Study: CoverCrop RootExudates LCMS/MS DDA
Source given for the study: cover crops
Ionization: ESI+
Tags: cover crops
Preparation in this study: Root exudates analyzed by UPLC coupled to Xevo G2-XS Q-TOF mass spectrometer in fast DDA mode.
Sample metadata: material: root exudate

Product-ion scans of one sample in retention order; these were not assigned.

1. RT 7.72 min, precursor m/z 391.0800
185.032/564,
209.050/445,
209.061/1055,
210.067/482,
215.034/591,
245.050/1184,
246.052/523,
253.055/10000,
253.072/2091,
254.047/509,
254.060/1610,
255.068/784,
265.098/715,
269.105/591,
277.083/468,
281.050/936,
282.176/1334,
313.065/2141,
313.078/2427,
314.070/731,
314.082/1565,
350.184/991

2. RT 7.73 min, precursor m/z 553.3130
111.045/4546,
171.071/3897,
217.106/6624,
219.100/3246,
248.132/4156,
256.108/3507,
261.100/3768,
273.096/5326,
280.197/4546,
292.058/3507,
298.174/3507,
326.057/5844,
391.155/7536,
414.265/7146,
421.347/3378,
425.901/8830,
446.278/4678,
479.781/3637,
502.568/4415,
512.327/6107,
513.224/10000,
536.349/5068

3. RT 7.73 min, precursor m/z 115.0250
61.010/983,
75.008/885,
75.014/2301,
76.020/1033,
87.026/1377,
89.035/2395,
89.041/10000,
90.046/1622,
100.065/935,
112.936/885

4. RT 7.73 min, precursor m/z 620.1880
149.031/727,
150.029/811,
171.076/1923,
172.083/935,
189.074/811,
207.060/2394,
207.069/5356,
208.067/1558,
297.043/1995,
349.175/1246,
355.083/2451,
356.095/2228,
413.125/7480,
413.150/1495,
414.127/10000,
415.118/997,
415.129/2705,
422.176/956,
433.236/768,
493.270/727,
531.316/997,
532.798/1309

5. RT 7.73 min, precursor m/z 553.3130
89.064/6458,
121.092/3514,
149.027/3919,
217.038/5947,
229.055/10000,
231.082/4055,
259.107/9464,
269.058/3378,
273.102/4055,
285.043/4325,
352.159/4459,
353.241/4866,
361.293/3378,
365.156/4055,
373.830/4593,
379.114/6215,
411.184/3514,
418.277/4189,
422.246/5134,
476.301/4866,
495.207/7163,
512.374/6756

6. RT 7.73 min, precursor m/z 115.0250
62.014/2599,
74.012/2780,
74.016/3716,
75.006/3465,
75.015/8662,
89.035/5158,
89.043/10000,
90.045/3465

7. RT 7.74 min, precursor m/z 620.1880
99.083/988,
149.026/2822,
171.063/2231,
171.072/1584,
207.062/3655,
208.071/3357,
209.146/963,
223.089/1037,
355.082/3284,
356.074/938,
403.114/1852,
413.098/1153,
413.129/5537,
414.127/10000,
414.163/1901,
415.126/4519,
561.208/1013,
563.699/1037,
568.274/1013,
585.324/1086,
603.321/2124,
620.193/1505

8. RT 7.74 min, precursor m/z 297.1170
77.040/2825,
92.054/3059,
95.082/2705,
109.072/4470,
136.120/2705,
137.137/3059,
159.127/10000,
192.145/2942,
193.087/2942,
204.108/6704,
212.153/3765,
214.131/3293,
220.111/3765,
254.120/4824,
256.169/3882,
256.185/3059,
269.122/2942,
270.203/5410,
271.791/3882,
275.147/4236,
279.170/2825,
280.144/3176

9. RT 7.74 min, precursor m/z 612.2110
157.046/1118,
157.061/972,
207.057/780,
207.076/1775,
215.086/4233,
215.095/10000,
216.087/848,
247.113/1118,
262.132/1097,
265.098/683,
265.114/1283,
335.113/1750,
363.118/952,
396.059/1035,
421.116/786,
421.153/9116,
422.154/931,
435.116/911,
521.160/1221,
553.438/1200,
591.276/1283,
594.291/869

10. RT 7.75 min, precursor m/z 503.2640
207.067/1610,
229.047/1686,
250.149/1082,
252.065/2415,
260.120/1258,
265.221/1183,
281.263/981,
297.169/1711,
307.077/1057,
307.114/1082,
331.210/1167,
341.115/1459,
363.084/1333,
363.120/1057,
363.144/2642,
403.102/9059,
403.231/10000,
403.258/1308,
404.114/2014,
404.181/2204,
404.236/1384,
481.191/981

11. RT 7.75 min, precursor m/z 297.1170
84.046/6902,
95.086/5948,
113.015/5474,
118.072/10000,
129.077/8567,
140.921/4760,
145.102/5000,
151.156/4760,
166.071/4760,
170.064/8330,
170.154/5474,
177.087/5474,
181.100/4760,
184.112/4760,
185.095/4760,
211.205/5948,
215.036/5474,
227.149/6665,
240.081/5948,
262.105/5948,
279.154/5948,
280.132/6902

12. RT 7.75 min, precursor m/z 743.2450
149.030/263,
187.090/129,
265.110/269,
293.182/134,
367.218/258,
399.251/183,
432.245/177,
536.658/140,
538.136/134,
541.280/521,
570.174/140,
583.337/161,
585.402/140,
601.159/150,
618.397/150,
634.281/134,
647.381/183,
670.263/193,
702.412/150,
726.267/167,
727.416/134,
743.250/10000

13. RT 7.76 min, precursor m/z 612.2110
131.079/634,
157.054/931,
198.133/880,
207.071/1041,
208.065/880,
215.086/3223,
215.095/7749,
216.098/2018,
221.121/685,
247.097/2056,
248.099/621,
265.105/841,
265.156/530,
277.067/1437,
277.077/1266,
336.112/517,
363.113/892,
421.153/10000,
422.152/2847,
508.806/517,
572.126/543,
594.394/698

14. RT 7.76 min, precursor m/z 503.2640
205.141/900,
207.070/2139,
229.049/1354,
229.060/836,
230.060/964,
281.114/1399,
307.119/3843,
308.132/735,
331.220/756,
363.135/5869,
364.134/563,
382.143/563,
390.108/643,
401.266/595,
403.100/10000,
403.231/7510,
404.103/3328,
404.170/916,
404.229/1351,
404.248/1158,
485.281/852,
494.722/675

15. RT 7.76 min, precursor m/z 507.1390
149.025/725,
189.064/676,
203.086/459,
207.069/1435,
207.080/592,
208.070/681,
265.107/10000,
266.104/592,
283.092/1317,
285.112/488,
295.123/429,
296.058/444,
357.182/548,
361.138/562,
365.136/784,
371.148/548,
431.143/562,
449.119/1258,
459.292/932,
467.174/1214,
489.326/607,
490.271/548

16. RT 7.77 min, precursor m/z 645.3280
99.044/3987,
129.061/4930,
229.043/3251,
235.108/5245,
247.140/4092,
265.103/3777,
266.112/2832,
312.160/3042,
353.111/3146,
375.192/2832,
376.107/3251,
457.153/2937,
492.109/2727,
564.309/4196,
569.097/3463,
576.267/3146,
606.887/3882,
615.308/4511,
616.314/4511,
617.330/2727,
636.331/6607,
636.846/10000

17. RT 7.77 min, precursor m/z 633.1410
170.121/687,
207.070/2881,
307.048/793,
317.174/661,
328.173/793,
337.221/951,
351.168/978,
376.945/687,
417.707/872,
420.216/714,
435.057/661,
495.235/714,
501.356/766,
567.306/740,
573.296/1030,
583.189/714,
596.306/1348,
615.266/1982,
615.302/1084,
616.354/740,
622.456/740,
633.139/10000

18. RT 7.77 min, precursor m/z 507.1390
140.074/457,
177.090/658,
197.119/457,
207.068/1979,
207.080/1453,
208.069/494,
217.099/475,
229.049/1137,
259.128/658,
260.080/603,
265.110/10000,
266.115/512,
283.207/658,
324.091/567,
367.135/1060,
384.112/457,
385.866/457,
420.169/768,
420.832/658,
439.202/548,
448.233/439,
464.241/548

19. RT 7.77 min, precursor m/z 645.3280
93.073/3294,
95.054/3528,
101.069/3059,
119.094/5177,
145.104/3175,
215.105/4354,
262.136/5530,
266.114/8117,
275.104/3294,
333.197/3175,
341.133/4235,
355.263/4001,
361.128/3175,
428.698/3413,
433.248/3413,
490.722/4235,
494.796/4235,
545.263/3413,
571.143/4235,
605.282/10000,
608.212/3294,
623.274/6587

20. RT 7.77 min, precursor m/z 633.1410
99.048/5733,
165.075/5000,
191.137/5612,
221.133/3659,
233.100/5000,
265.107/5612,
331.180/3537,
365.255/3537,
409.199/6341,
421.101/4024,
421.152/4024,
434.299/4514,
445.227/5000,
466.311/10000,
552.285/4145,
555.177/4267,
568.245/3780,
570.320/4392,
570.352/4024,
597.315/3537,
601.822/5486,
609.656/3659

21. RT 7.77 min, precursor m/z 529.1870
148.070/2679,
149.023/4447,
149.033/7601,
189.054/10000,
207.053/1767,
207.061/4687,
217.232/2193,
247.102/2973,
248.101/2387,
265.095/3119,
265.113/5261,
297.032/4615,
297.045/1865,
305.111/1461,
313.223/1852,
355.088/5844,
356.090/3752,
387.149/1997,
391.184/5358,
493.261/1559,
500.731/1852,
511.262/1511

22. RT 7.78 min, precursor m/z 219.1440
105.070/1523,
119.089/953,
119.096/1104,
121.102/2854,
133.101/3516,
133.110/898,
141.068/999,
144.088/1366,
145.101/1016,
156.092/876,
157.103/1735,
161.126/1191,
161.137/1244,
163.113/1086,
185.130/999,
187.111/1594,
188.111/1471,
203.082/1016,
203.143/10000,
203.155/1674,
204.153/1716,
205.090/1559

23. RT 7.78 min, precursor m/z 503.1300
151.085/378,
207.062/489,
207.072/459,
229.049/1473,
237.077/925,
265.027/385,
293.050/370,
307.074/414,
307.112/598,
307.127/881,
342.257/429,
363.136/10000,
381.103/545,
381.122/477,
403.100/6226,
403.220/972,
403.233/923,
404.098/599,
422.123/355,
439.143/392,
474.254/363,
486.325/370

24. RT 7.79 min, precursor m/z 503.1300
121.038/439,
125.095/490,
183.106/663,
207.066/1715,
208.077/531,
215.106/459,
229.047/1837,
237.073/847,
247.103/480,
307.067/428,
307.119/1826,
363.130/10000,
375.234/582,
381.139/653,
403.102/8398,
403.230/897,
403.247/1307,
404.107/887,
412.333/428,
421.134/571,
422.172/472,
422.306/459

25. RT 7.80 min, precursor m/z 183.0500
56.948/798,
77.038/506,
97.967/1694,
98.962/1032,
100.956/779,
115.056/6938,
116.056/798,
127.055/2705,
128.061/3835,
129.068/5317,
139.051/1188,
140.069/1616,
151.058/662,
152.057/825,
152.066/2290,
153.068/10000,
154.077/2817,
155.088/3940,
165.073/2522,
168.054/1456,
168.062/1639,
181.068/545

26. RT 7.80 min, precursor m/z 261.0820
77.037/1647,
77.044/912,
105.034/10000,
105.070/442,
106.035/781,
115.052/751,
123.043/449,
128.069/567,
129.070/869,
141.070/539,
142.078/994,
153.070/837,
155.086/2761,
156.088/302,
157.101/486,
173.096/324,
183.080/582,
201.095/560

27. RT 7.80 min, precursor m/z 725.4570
140.075/289,
206.046/172,
215.104/206,
223.126/165,
244.143/227,
245.122/165,
253.154/262,
263.138/571,
328.218/206,
329.143/255,
409.186/179,
426.216/316,
452.212/255,
468.186/172,
517.241/172,
532.572/316,
538.774/206,
555.347/172,
627.165/206,
643.220/310,
659.314/241,
725.464/10000

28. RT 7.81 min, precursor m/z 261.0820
77.036/1061,
77.042/596,
105.034/10000,
106.040/370,
108.098/443,
123.048/410,
128.062/773,
129.069/1401,
129.078/362,
135.053/370,
142.077/773,
155.086/3657,
155.099/649,
161.083/386,
183.082/1473

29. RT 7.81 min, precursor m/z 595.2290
129.061/357,
149.026/576,
189.058/444,
207.067/3210,
215.094/1466,
229.042/363,
229.051/340,
247.097/338,
265.108/1191,
297.040/493,
355.087/2043,
395.070/357,
413.124/10000,
414.122/353,
414.136/534,
421.153/414,
553.281/450,
577.417/434

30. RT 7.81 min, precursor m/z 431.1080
149.025/10000,
177.053/6045,
178.059/1412,
189.051/807,
204.960/762,
207.069/7983,
207.124/762,
235.097/6729,
236.097/1973,
236.108/1144,
289.118/2217,
290.115/1771,
297.037/2063,
307.086/1682,
308.086/1726,
309.084/3296,
333.153/829,
349.149/1749,
349.197/897,
350.114/1479,
355.079/986,
368.275/785

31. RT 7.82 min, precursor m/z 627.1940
157.047/1543,
170.116/690,
204.149/903,
207.068/2295,
215.091/10000,
216.096/1292,
228.165/715,
229.046/1272,
305.113/652,
311.104/768,
344.048/552,
413.120/2654,
413.135/1316,
421.157/1016,
463.923/865,
500.144/803,
545.272/631,
545.290/598,
581.306/577,
583.299/928,
586.365/865,
627.191/1254

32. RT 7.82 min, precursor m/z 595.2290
149.023/409,
207.065/2039,
229.046/336,
265.109/492,
355.076/1178,
355.093/1655,
395.074/782,
413.124/10000,
414.131/669,
595.229/306

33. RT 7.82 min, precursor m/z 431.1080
149.025/10000,
177.056/7637,
178.060/3108,
205.972/3730,
207.058/1724,
207.069/9570,
219.983/1869,
222.975/2350,
235.101/7202,
235.111/1771,
236.997/1954,
265.105/3555,
265.116/2708,
280.085/1984,
289.120/3315,
297.031/1895,
297.045/4905,
308.091/2871,
309.081/2078,
309.094/3430,
355.085/1880,
414.240/2783

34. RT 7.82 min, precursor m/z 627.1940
129.035/456,
132.026/667,
157.049/423,
189.059/823,
207.066/1936,
215.093/10000,
216.097/1098,
229.046/451,
229.057/627,
230.053/423,
247.097/1256,
265.148/478,
319.097/367,
334.147/601,
355.082/767,
413.080/500,
413.124/1791,
455.124/534,
545.257/500,
545.282/589,
546.287/734,
565.384/478

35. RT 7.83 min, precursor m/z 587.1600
99.012/1143,
149.023/3853,
157.047/3159,
157.058/3203,
189.054/1356,
189.061/2642,
207.065/7617,
208.076/1531,
247.093/1161,
265.107/10000,
265.123/1476,
289.117/1125,
305.064/1214,
355.082/1085,
356.092/1882,
363.106/4939,
363.122/1461,
413.121/2903,
421.221/985,
505.296/2937,
511.125/1021,
569.161/1355

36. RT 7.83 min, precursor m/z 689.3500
207.067/2440,
215.094/10000,
215.106/3585,
229.047/1537,
238.027/1742,
241.171/2509,
242.111/1690,
265.108/2716,
266.114/1639,
311.101/1690,
357.104/1896,
411.216/1947,
413.138/2612,
419.106/1690,
421.152/1844,
543.172/5019,
566.954/1639,
607.250/1998,
610.328/2048,
651.357/3124,
667.363/1844,
672.430/2356

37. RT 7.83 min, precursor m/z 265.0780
91.052/873,
95.086/1727,
111.046/582,
111.083/582,
115.060/660,
119.091/640,
120.089/563,
121.027/2324,
121.036/1472,
134.105/621,
136.936/640,
138.057/796,
145.102/1882,
149.022/10000,
149.034/2703,
150.025/524,
166.049/544,
179.150/504,
205.069/737,
208.121/854,
223.142/640,
250.166/602

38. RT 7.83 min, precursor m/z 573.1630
131.074/3264,
132.083/3541,
149.018/7012,
201.116/6459,
207.056/3242,
207.071/7847,
214.251/3473,
214.272/5207,
229.041/3271,
229.057/10000,
255.138/3473,
265.107/8876,
301.096/3820,
327.130/4027,
345.062/7012,
381.194/7153,
413.119/5488,
414.289/4306,
425.133/4442,
425.154/7012,
519.247/4097,
539.180/3888

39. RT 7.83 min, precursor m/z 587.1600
149.023/3528,
149.032/1252,
157.049/3208,
189.054/1838,
189.068/1676,
207.066/10000,
247.101/1620,
265.105/7622,
265.120/3945,
290.132/1128,
305.070/2683,
355.082/3975,
363.109/7085,
364.104/1350,
413.119/2053,
413.135/1393,
414.131/1048,
505.269/1445,
505.289/2559,
506.298/1470,
569.162/2905,
570.161/1144

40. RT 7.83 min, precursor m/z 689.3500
104.069/2460,
177.122/3490,
207.063/6900,
215.090/5712,
215.103/4681,
267.128/3014,
297.118/10000,
417.186/2222,
419.235/2698,
421.151/3681,
469.805/3570,
488.665/2778,
534.322/2856,
543.210/2934,
590.047/4046,
640.372/4046,
649.288/2934,
649.315/9726,
654.322/2698,
667.857/3333,
671.339/7459,
682.271/4681

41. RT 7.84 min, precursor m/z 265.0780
93.069/1222,
95.084/1115,
105.068/1257,
108.094/1315,
109.049/1343,
110.105/829,
118.069/800,
121.026/2257,
121.035/1743,
135.042/1086,
138.059/1658,
149.023/10000,
149.034/2285,
150.024/1840,
150.028/855,
190.070/800,
207.067/3171,
208.108/1229,
215.181/1143,
219.110/1200,
237.994/972,
251.137/943

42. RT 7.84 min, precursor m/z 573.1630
131.073/2017,
143.084/1735,
149.022/1473,
150.023/1473,
179.031/1850,
183.102/1342,
207.066/9134,
207.083/3044,
222.864/2717,
229.041/1244,
229.051/1372,
261.009/2095,
265.115/10000,
283.170/1244,
345.055/1800,
406.723/2488,
413.124/1309,
426.154/1211,
453.111/1720,
542.821/2912,
556.371/1244,
564.282/1538

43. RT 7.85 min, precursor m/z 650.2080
108.059/1201,
128.082/1173,
144.079/978,
148.072/1899,
410.255/838,
424.376/866,
438.246/1397,
443.216/1313,
445.179/1816,
464.748/1955,
479.130/5141,
485.203/1453,
496.135/866,
523.071/894,
530.340/1425,
551.117/10000,
552.128/1369,
566.237/866,
595.353/894,
609.144/2096,
615.636/950,
632.531/2151

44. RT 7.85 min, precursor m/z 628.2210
98.026/1398,
138.093/1392,
170.119/2708,
180.103/5942,
207.072/10000,
208.070/1714,
215.092/5039,
216.093/3416,
216.103/1714,
224.161/2666,
238.176/6260,
247.099/2576,
256.153/3494,
295.136/3142,
369.193/2854,
387.227/1805,
413.118/6890,
454.281/3464,
462.220/1456,
469.320/1329,
511.256/1310,
593.328/1310

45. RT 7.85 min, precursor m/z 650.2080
99.046/2883,
208.082/1487,
229.046/1982,
287.149/1442,
318.229/3064,
400.157/1307,
437.157/1307,
438.253/1757,
453.127/3468,
467.256/3558,
476.265/2658,
477.268/1307,
479.128/1487,
506.772/1937,
536.229/1892,
551.119/10000,
552.191/2253,
553.263/1442,
585.131/1351,
609.142/2387,
609.298/2253,
621.336/3693

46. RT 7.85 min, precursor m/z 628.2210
149.023/2151,
180.114/2114,
207.064/10000,
213.112/2043,
215.093/1654,
224.164/3440,
229.173/2617,
231.129/1827,
238.181/5054,
239.183/2939,
256.156/7417,
261.197/2007,
354.202/1864,
382.125/1757,
387.194/2401,
413.125/6880,
421.156/1685,
454.283/4229,
495.241/2795,
571.247/1685,
610.245/1693,
610.351/2043

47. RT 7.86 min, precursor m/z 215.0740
77.044/625,
90.048/434,
115.052/1417,
115.058/1207,
127.058/1886,
127.065/374,
128.053/356,
128.064/677,
129.067/1602,
129.077/2708,
130.070/495,
141.064/611,
152.056/435,
152.064/516,
153.069/7715,
153.078/2146,
154.077/5410,
155.086/10000,
156.079/443,
156.091/854,
172.114/408,
182.117/321

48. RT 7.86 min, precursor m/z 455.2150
100.086/5000,
109.081/5285,
143.094/6715,
164.934/6285,
167.063/4860,
181.099/4574,
185.152/5860,
227.108/10000,
286.172/4287,
286.218/4715,
321.243/6000,
336.126/5430,
336.212/7574,
373.084/4574,
379.259/4430,
391.165/5145,
391.190/5145,
395.156/4287,
412.211/6860,
414.211/4574,
417.191/4715,
420.270/4430

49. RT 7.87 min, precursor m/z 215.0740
77.037/474,
105.071/401,
115.053/1132,
127.056/988,
128.058/820,
128.066/673,
129.068/1600,
129.075/1553,
132.911/474,
133.927/412,
153.069/5024,
154.071/900,
154.078/3271,
155.085/10000,
156.092/2091,
156.100/582,
168.069/340

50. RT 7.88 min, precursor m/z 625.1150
96.092/9112,
114.064/6028,
145.076/4116,
182.126/4704,
186.060/4556,
203.178/6028,
208.071/5880,
217.113/3676,
245.015/10000,
245.042/5460,
265.106/4116,
329.140/6616,
393.081/4116,
401.091/4264,
413.120/4116,
426.699/4556,
460.262/4264,
467.252/8232,
532.216/4412,
536.202/7496,
550.282/6764,
590.334/4704

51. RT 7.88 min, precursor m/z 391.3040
139.081/1968,
147.115/3360,
147.125/4919,
149.101/5083,
153.123/1968,
223.137/2050,
227.173/4836,
227.183/4841,
241.059/2460,
253.063/2624,
253.126/2050,
266.228/10000,
268.227/2868,
269.098/2460,
273.194/1968,
285.205/2378,
292.155/5247,
309.253/6145,
313.076/3196,
333.272/2952,
348.137/3360,
351.205/4263

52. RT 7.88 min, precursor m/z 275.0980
93.068/773,
101.042/773,
105.029/1832,
105.040/2104,
123.048/773,
129.074/1492,
130.075/746,
131.047/1989,
142.080/1105,
149.019/746,
149.920/773,
155.087/2458,
159.041/2549,
173.135/773,
192.117/856,
203.083/3452,
205.096/884,
219.099/1050,
230.100/10000,
233.099/1050,
234.188/2292,
257.185/773

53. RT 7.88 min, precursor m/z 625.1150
133.087/5005,
149.015/3976,
231.103/6920,
245.017/3976,
245.025/6027,
246.047/3829,
247.045/6480,
256.138/6334,
353.132/6627,
353.153/5302,
393.063/10000,
446.216/3976,
450.241/6182,
455.280/3976,
469.765/7658,
517.740/5156,
520.144/4858,
551.194/6480,
577.261/5889,
579.339/4565,
583.236/4122,
607.322/5302

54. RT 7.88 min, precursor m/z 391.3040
83.084/1102,
107.085/1525,
113.115/1102,
138.061/2754,
156.069/1102,
185.145/1398,
192.148/1780,
207.126/1907,
227.163/1441,
241.028/2203,
259.198/1610,
266.230/10000,
267.229/1356,
269.086/2246,
275.179/1610,
275.958/1271,
277.189/1271,
290.002/1143,
297.128/2119,
309.259/2839,
319.185/1568,
351.107/1356

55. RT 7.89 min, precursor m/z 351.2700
100.113/2424,
124.113/2115,
152.107/10000,
153.114/471,
170.118/363,
251.207/639,
251.217/1168,
252.199/634

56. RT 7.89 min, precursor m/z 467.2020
101.060/7257,
153.069/2450,
196.105/2745,
197.079/2745,
210.074/2993,
214.250/2646,
225.144/2450,
256.169/2550,
266.148/3137,
279.212/5099,
283.246/2745,
296.225/3333,
345.077/6568,
345.192/2646,
356.062/3333,
369.135/3137,
386.111/3137,
391.110/2646,
401.933/3824,
426.282/3038,
427.279/10000,
432.281/3921

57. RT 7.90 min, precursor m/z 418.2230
89.060/2924,
113.103/2815,
165.109/3572,
166.130/3140,
196.037/3572,
201.110/3249,
209.056/5090,
213.079/2924,
217.138/8662,
219.070/3140,
220.144/3466,
248.218/7473,
250.086/4441,
251.136/3032,
263.132/4116,
275.146/3897,
286.035/5849,
305.145/4006,
325.088/5196,
372.231/3140,
373.208/8341,
418.226/10000

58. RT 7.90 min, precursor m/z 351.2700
100.112/1490,
100.121/330,
124.110/1111,
124.122/464,
152.108/10000,
153.112/798,
249.147/315,
251.212/953,
252.199/475,
319.202/355

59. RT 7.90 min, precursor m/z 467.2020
59.051/2195,
101.060/10000,
141.094/2533,
161.096/2281,
161.136/3210,
207.081/3463,
223.159/2786,
243.166/2281,
244.148/5828,
249.129/2365,
265.101/3884,
265.184/2449,
303.113/3632,
367.192/3379,
385.144/5404,
393.185/2786,
423.165/2449,
426.258/7263,
426.281/4024,
426.293/3786,
427.273/4137,
439.194/5235

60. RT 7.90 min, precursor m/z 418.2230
100.114/4151,
105.033/2925,
113.972/4810,
121.106/4151,
145.001/2358,
174.023/3491,
176.117/3584,
190.126/4620,
197.026/10000,
197.134/2358,
225.158/2735,
238.206/2547,
251.980/6133,
258.195/2452,
290.220/4057,
305.987/2642,
320.153/2358,
334.137/2358,
375.350/2452,
400.291/4434,
401.263/2830,
418.224/3867

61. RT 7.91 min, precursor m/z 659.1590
149.027/756,
149.035/868,
171.009/946,
207.065/8358,
208.073/801,
229.045/10000,
229.056/3974,
230.058/1240,
265.109/5795,
266.108/676,
435.097/2059,
435.118/1755,
436.119/580,
595.370/551,
641.353/498

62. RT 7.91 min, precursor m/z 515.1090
149.029/3525,
181.101/1429,
189.055/1334,
207.068/5763,
229.033/2134,
229.048/10000,
230.059/2716,
252.133/2382,
266.107/2286,
268.123/1620,
277.165/1906,
292.215/1334,
327.122/2953,
335.166/1906,
377.303/2000,
395.074/3333,
415.740/1429,
474.187/2811,
476.160/2000,
497.137/1572,
500.804/1429,
506.667/1382

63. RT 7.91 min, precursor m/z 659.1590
149.022/1096,
149.034/515,
171.004/422,
207.066/5632,
208.063/396,
229.047/10000,
230.041/373,
230.050/879,
265.101/2087,
265.114/1727,
266.114/564,
387.154/389,
395.069/541,
435.105/1536,
436.105/660,
536.334/554,
619.190/673,
631.375/462
